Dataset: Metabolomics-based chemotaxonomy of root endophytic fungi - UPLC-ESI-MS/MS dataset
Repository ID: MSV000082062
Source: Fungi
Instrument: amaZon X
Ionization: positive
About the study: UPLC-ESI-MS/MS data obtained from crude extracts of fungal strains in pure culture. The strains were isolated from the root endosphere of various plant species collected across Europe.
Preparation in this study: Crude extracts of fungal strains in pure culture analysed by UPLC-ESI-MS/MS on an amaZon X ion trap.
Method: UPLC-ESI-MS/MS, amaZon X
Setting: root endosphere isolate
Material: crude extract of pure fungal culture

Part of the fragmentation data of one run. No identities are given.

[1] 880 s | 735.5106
654.276 [100]; 655.349 [68]; 653.329 [40]; 653.987 [31]; 654.420 [22]; 733.553 [12]; 534.228 [11]; 617.405 [10]; 447.116 [7]; 516.209 [7]; 652.933 [7]; 686.397 [6]; 716.428 [6]; 571.303 [5]; 675.210 [5]; 660.084 [5]; 416.428 [5]; 551.146 [5]; 268.083 [5]; 507.115 [4]; 634.304 [4]; 656.463 [4]

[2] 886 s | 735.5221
733.459 [100]; 655.338 [75]; 653.353 [55]; 654.186 [39]; 419.023 [35]; 654.337 [31]; 615.431 [31]; 574.371 [28]; 616.241 [25]; 234.996 [21]; 505.147 [21]; 637.367 [20]; 705.459 [18]; 653.691 [17]; 689.171 [16]; 532.335 [16]; 593.272 [15]; 228.272 [11]; 435.178 [10]; 521.335 [8]; 583.365 [7]; 719.455 [7]

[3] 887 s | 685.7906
445.178 [100]; 668.523 [100]; 558.428 [98]; 481.084 [90]; 515.345 [82]; 539.967 [81]; 484.991 [72]; 505.178 [69]; 514.459 [67]; 666.616 [57]; 602.273 [56]; 667.453 [54]; 316.084 [54]; 276.959 [54]; 640.085 [54]; 585.334 [52]; 629.397 [48]; 572.429 [47]; 619.178 [46]; 342.836 [46]; 195.990 [45]; 402.872 [37]

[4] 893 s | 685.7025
640.340 [100]; 429.022 [82]; 667.359 [50]; 388.990 [46]; 273.116 [46]; 414.930 [43]; 631.399 [41]; 619.314 [40]; 306.978 [25]; 384.991 [23]; 536.959 [22]; 648.460 [22]; 458.974 [22]; 655.369 [21]; 668.359 [20]; 572.085 [20]; 562.053 [20]; 541.271 [19]; 370.241 [19]; 515.241 [19]; 641.256 [18]; 639.990 [18]

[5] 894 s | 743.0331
663.345 [100]; 664.335 [22]; 665.352 [21]; 701.226 [16]; 741.085 [14]; 553.934 [12]; 664.082 [12]; 662.147 [11]; 727.459 [11]; 366.991 [10]; 607.089 [9]; 609.022 [9]; 575.116 [8]; 515.116 [8]; 497.178 [7]; 693.116 [7]; 607.403 [6]; 607.806 [6]; 554.343 [4]; 664.574 [4]; 615.115 [4]; 384.802 [3]

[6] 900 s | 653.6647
317.093 [100]; 372.955 [34]; 283.116 [26]; 373.986 [23]; 483.178 [21]; 318.049 [20]; 573.242 [19]; 346.897 [17]; 594.240 [15]; 557.240 [15]; 617.440 [14]; 374.928 [13]; 318.896 [12]; 317.870 [11]; 279.865 [11]; 425.209 [10]; 373.219 [9]; 635.334 [8]; 616.365 [8]; 536.208 [6]; 466.116 [6]; 527.615 [5]

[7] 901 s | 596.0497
316.998 [100]; 577.167 [99]; 534.992 [69]; 338.964 [68]; 435.991 [54]; 318.053 [42]; 579.166 [41]; 270.959 [39]; 578.492 [37]; 549.178 [36]; 577.835 [32]; 342.928 [30]; 517.241 [30]; 497.145 [27]; 385.147 [26]; 455.303 [25]; 375.116 [25]; 521.209 [24]; 326.774 [23]; 310.244 [22]; 548.042 [21]; 509.335 [21]

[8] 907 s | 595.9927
580.273 [100]; 450.022 [100]; 312.991 [81]; 438.961 [80]; 577.268 [64]; 447.022 [60]; 316.930 [60]; 297.117 [59]; 338.897 [57]; 576.459 [52]; 578.307 [46]; 497.456 [45]; 427.053 [42]; 354.084 [38]; 511.155 [38]; 367.303 [34]; 539.338 [32]; 543.147 [32]; 364.834 [32]; 328.241 [30]; 497.210 [30]; 298.991 [30]

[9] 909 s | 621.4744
603.313 [100]; 464.241 [33]; 560.129 [31]; 549.178 [28]; 491.053 [27]; 356.741 [25]; 530.178 [25]; 604.305 [24]; 257.147 [21]; 575.319 [21]; 515.245 [20]; 539.772 [19]; 587.334 [18]; 279.131 [18]; 230.929 [17]; 539.261 [17]; 568.992 [16]; 521.366 [16]; 578.147 [16]; 619.557 [14]; 585.397 [11]; 578.405 [11]

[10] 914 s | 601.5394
349.034 [100]; 536.897 [40]; 543.175 [39]; 349.975 [29]; 528.022 [25]; 449.959 [25]; 270.840 [23]; 309.210 [23]; 317.116 [21]; 455.367 [21]; 553.085 [16]; 473.272 [14]; 527.335 [14]; 414.928 [11]; 467.148 [11]; 386.928 [10]; 487.179 [9]; 525.116 [8]; 323.208 [6]; 244.021 [5]; 212.924 [3]; 416.050 [2]

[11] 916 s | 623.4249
580.023 [100]; 579.088 [93]; 551.178 [82]; 621.491 [78]; 607.214 [69]; 497.147 [67]; 368.084 [65]; 450.991 [65]; 520.272 [61]; 287.084 [52]; 364.835 [47]; 270.959 [45]; 606.522 [40]; 547.269 [39]; 542.178 [36]; 226.834 [29]; 604.466 [28]; 387.083 [20]; 588.208 [19]; 249.020 [19]; 375.052 [18]; 596.209 [18]

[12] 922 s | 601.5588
499.250 [100]; 370.963 [38]; 284.991 [33]; 348.997 [31]; 554.929 [28]; 431.115 [26]; 414.928 [20]; 496.022 [18]; 242.990 [18]; 374.209 [17]; 543.178 [16]; 291.991 [15]; 517.992 [14]; 583.084 [14]; 584.459 [11]; 372.959 [11]; 433.084 [10]; 522.991 [10]; 326.833 [9]; 547.053 [8]; 471.177 [8]; 230.958 [7]

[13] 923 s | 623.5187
589.491 [100]; 621.490 [87]; 569.366 [68]; 375.035 [63]; 579.178 [61]; 360.084 [61]; 537.147 [57]; 451.053 [51]; 348.116 [50]; 541.053 [47]; 475.147 [46]; 539.178 [44]; 595.366 [39]; 356.116 [37]; 604.334 [36]; 547.084 [35]; 286.897 [35]; 379.209 [29]; 552.929 [27]; 367.276 [23]; 567.147 [19]; 330.991 [19]

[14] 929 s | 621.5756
603.183 [100]; 586.747 [70]; 438.991 [59]; 209.866 [50]; 452.803 [42]; 575.210 [33]; 585.401 [30]; 292.897 [27]; 589.522 [22]; 258.959 [22]; 336.928 [22]; 367.084 [18]; 311.053 [18]; 293.834 [15]; 318.085 [14]; 495.115 [12]; 449.051 [11]; 520.865 [11]; 592.271 [10]; 510.396 [10]; 499.208 [9]; 602.367 [8]

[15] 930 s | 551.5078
295.054 [100]; 298.221 [66]; 535.397 [37]; 472.928 [33]; 344.211 [27]; 494.022 [24]; 330.928 [23]; 474.022 [21]; 523.209 [15]; 311.053 [13]; 533.312 [13]; 507.210 [11]; 549.521 [10]; 532.397 [10]; 470.053 [9]; 425.052 [8]; 196.020 [7]; 353.083 [7]; 425.863 [6]; 176.950 [6]; 469.051 [5]; 531.424 [4]

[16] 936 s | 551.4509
298.191 [100]; 403.056 [98]; 531.304 [78]; 463.086 [73]; 425.303 [72]; 209.022 [63]; 255.990 [59]; 549.523 [55]; 535.218 [54]; 299.188 [47]; 437.116 [46]; 405.085 [43]; 270.959 [41]; 473.115 [33]; 266.897 [29]; 533.334 [26]; 467.928 [25]; 507.302 [23]; 301.052 [20]; 504.334 [17]; 419.174 [9]; 532.174 [9]

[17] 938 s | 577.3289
575.263 [100]; 559.271 [28]; 494.103 [17]; 415.117 [14]; 496.084 [14]; 205.084 [14]; 541.055 [12]; 417.118 [12]; 352.241 [8]; 433.084 [7]; 296.203 [7]; 403.053 [7]; 516.053 [7]; 316.947 [7]; 254.085 [7]; 517.147 [6]; 348.959 [5]; 318.927 [5]; 495.397 [5]; 413.053 [5]; 500.180 [4]; 490.495 [4]

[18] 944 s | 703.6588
569.276 [100]; 418.906 [55]; 563.467 [26]; 570.326 [17]; 701.804 [12]; 687.584 [9]; 685.280 [9]; 262.905 [8]; 572.366 [7]; 420.062 [7]; 527.178 [6]; 659.452 [6]; 623.209 [6]; 526.054 [5]; 531.303 [4]; 373.178 [4]; 564.474 [4]; 421.022 [4]; 242.929 [3]; 683.586 [3]; 667.366 [3]; 211.147 [3]

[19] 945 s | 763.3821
682.335 [100]; 681.261 [24]; 683.311 [21]; 704.398 [6]; 681.519 [6]; 760.429 [5]; 562.154 [5]; 682.904 [3]; 561.804 [3]; 753.397 [3]; 549.271 [3]; 258.896 [2]

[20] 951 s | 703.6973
563.395 [100]; 701.741 [45]; 621.275 [43]; 685.301 [43]; 569.229 [37]; 631.304 [26]; 418.804 [26]; 636.459 [22]; 561.365 [22]; 564.463 [18]; 621.518 [17]; 670.240 [11]; 425.087 [11]; 308.988 [11]; 570.209 [8]; 617.585 [8]; 505.114 [8]; 687.271 [6]; 284.923 [4]; 348.892 [4]; 571.924 [4]; 677.362 [4]

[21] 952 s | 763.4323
699.866 [100]; 682.342 [91]; 681.180 [62]; 682.136 [57]; 447.053 [50]; 743.585 [49]; 679.272 [47]; 533.241 [32]; 505.334 [30]; 719.428 [28]; 553.803 [27]; 428.991 [25]; 736.615 [22]; 517.210 [22]; 683.306 [21]; 417.085 [18]; 507.241 [17]; 566.303 [16]; 669.334 [15]; 477.241 [15]; 605.277 [11]; 725.518 [8]

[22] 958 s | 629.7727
317.112 [100]; 600.929 [73]; 372.928 [67]; 269.022 [67]; 611.195 [57]; 465.147 [51]; 610.392 [41]; 415.116 [37]; 377.959 [35]; 416.209 [34]; 318.147 [30]; 349.053 [29]; 374.928 [24]; 299.866 [22]; 363.241 [20]; 293.084 [20]; 563.178 [17]; 612.365 [16]; 307.897 [16]; 517.057 [16]; 612.990 [15]; 368.115 [13]

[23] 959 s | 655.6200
316.979 [100]; 366.991 [67]; 539.084 [66]; 638.602 [61]; 570.209 [52]; 403.025 [40]; 373.903 [40]; 486.084 [38]; 239.146 [34]; 373.056 [28]; 543.303 [27]; 374.186 [25]; 499.053 [25]; 489.178 [25]; 586.304 [24]; 457.115 [17]; 455.175 [16]; 372.771 [13]; 591.364 [13]; 428.990 [11]; 218.927 [10]; 334.958 [10]

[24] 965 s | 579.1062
577.369 [100]; 327.026 [68]; 176.847 [53]; 392.919 [48]; 320.897 [45]; 228.959 [43]; 496.148 [34]; 495.134 [33]; 330.960 [27]; 369.990 [27]; 405.115 [24]; 346.958 [22]; 350.865 [20]; 521.240 [16]; 211.011 [15]; 375.177 [13]; 302.834 [12]; 377.146 [10]; 559.397 [9]; 517.084 [9]; 220.923 [6]; 489.267 [4]

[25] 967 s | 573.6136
283.049 [100]; 316.984 [99]; 413.163 [91]; 371.961 [50]; 366.834 [49]; 322.991 [39]; 554.334 [38]; 515.084 [30]; 317.218 [29]; 569.181 [29]; 380.240 [28]; 247.176 [25]; 259.958 [24]; 335.146 [23]; 415.989 [20]; 195.051 [19]; 451.020 [15]; 290.917 [5]

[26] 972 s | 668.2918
587.294 [100]; 586.326 [51]; 588.438 [17]; 286.053 [11]; 434.996 [10]; 588.155 [8]; 402.928 [7]; 587.711 [7]; 420.944 [6]; 497.123 [6]; 621.057 [6]; 598.335 [6]; 609.397 [5]; 666.234 [5]; 636.428 [5]; 649.491 [5]; 585.123 [5]; 597.053 [4]; 557.241 [4]; 420.178 [4]; 541.272 [4]; 194.990 [4]

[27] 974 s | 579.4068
194.959 [100]; 226.842 [87]; 298.939 [63]; 537.186 [51]; 168.991 [49]; 323.084 [47]; 280.897 [46]; 227.028 [45]; 378.127 [44]; 366.897 [42]; 439.241 [40]; 535.085 [40]; 317.897 [39]; 495.240 [35]; 300.022 [35]; 537.337 [34]; 216.865 [33]; 496.084 [33]; 331.053 [31]; 443.085 [26]; 327.085 [25]; 469.027 [23]

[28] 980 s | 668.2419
587.421 [100]; 586.401 [65]; 499.076 [31]; 434.959 [29]; 588.558 [26]; 330.982 [25]; 569.182 [23]; 425.021 [23]; 483.865 [21]; 588.240 [20]; 348.991 [18]; 494.147 [18]; 383.397 [18]; 421.178 [17]; 622.303 [16]; 198.928 [16]; 586.117 [15]; 617.271 [15]; 583.396 [12]; 623.308 [11]; 596.958 [10]; 527.271 [9]

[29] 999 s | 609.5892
394.743 [100]; 551.116 [73]; 399.084 [63]; 564.272 [62]; 607.462 [57]; 593.306 [56]; 491.303 [56]; 302.932 [54]; 226.897 [53]; 526.990 [53]; 526.334 [50]; 494.116 [40]; 591.397 [35]; 310.992 [33]; 355.084 [32]; 309.146 [26]; 331.021 [24]; 463.959 [22]; 324.176 [19]; 537.022 [12]; 537.279 [12]

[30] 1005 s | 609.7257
527.089 [100]; 572.459 [89]; 528.995 [72]; 226.840 [36]; 354.053 [31]; 526.085 [31]; 555.117 [29]; 590.337 [26]; 528.061 [19]; 376.960 [16]; 592.209 [16]; 550.928 [15]; 607.127 [15]; 558.147 [14]; 203.772 [13]; 228.866 [13]; 381.083 [12]; 346.772 [12]; 437.020 [12]; 558.955 [5]; 565.112 [4]; 349.294 [3]

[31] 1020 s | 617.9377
537.144 [100]; 535.052 [56]; 447.142 [52]; 616.404 [52]; 532.897 [51]; 467.241 [50]; 339.084 [49]; 312.209 [46]; 601.583 [41]; 233.053 [41]; 478.022 [40]; 499.121 [38]; 535.401 [36]; 339.971 [34]; 554.115 [27]; 417.084 [26]; 310.241 [25]; 580.303 [23]; 500.147 [20]; 577.490 [20]; 583.244 [17]; 509.396 [17]

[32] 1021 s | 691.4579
571.315 [100]; 572.326 [45]; 609.207 [20]; 571.523 [18]; 659.740 [12]; 577.241 [11]; 608.114 [10]; 437.053 [10]; 550.322 [9]; 608.870 [8]; 573.297 [8]; 611.390 [7]; 593.647 [7]; 412.036 [7]; 236.959 [6]; 308.897 [6]; 587.234 [6]; 673.209 [6]; 551.210 [6]; 546.178 [6]; 608.588 [5]; 619.491 [5]

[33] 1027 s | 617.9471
537.151 [100]; 499.022 [58]; 360.995 [53]; 360.811 [49]; 539.147 [45]; 298.272 [39]; 535.910 [39]; 361.935 [31]; 601.709 [25]; 534.840 [25]; 604.360 [23]; 312.866 [21]; 598.127 [20]; 357.872 [19]; 403.178 [13]; 378.865 [13]; 362.191 [13]; 614.621 [13]; 601.971 [12]; 277.082 [9]; 573.426 [9]; 278.084 [9]
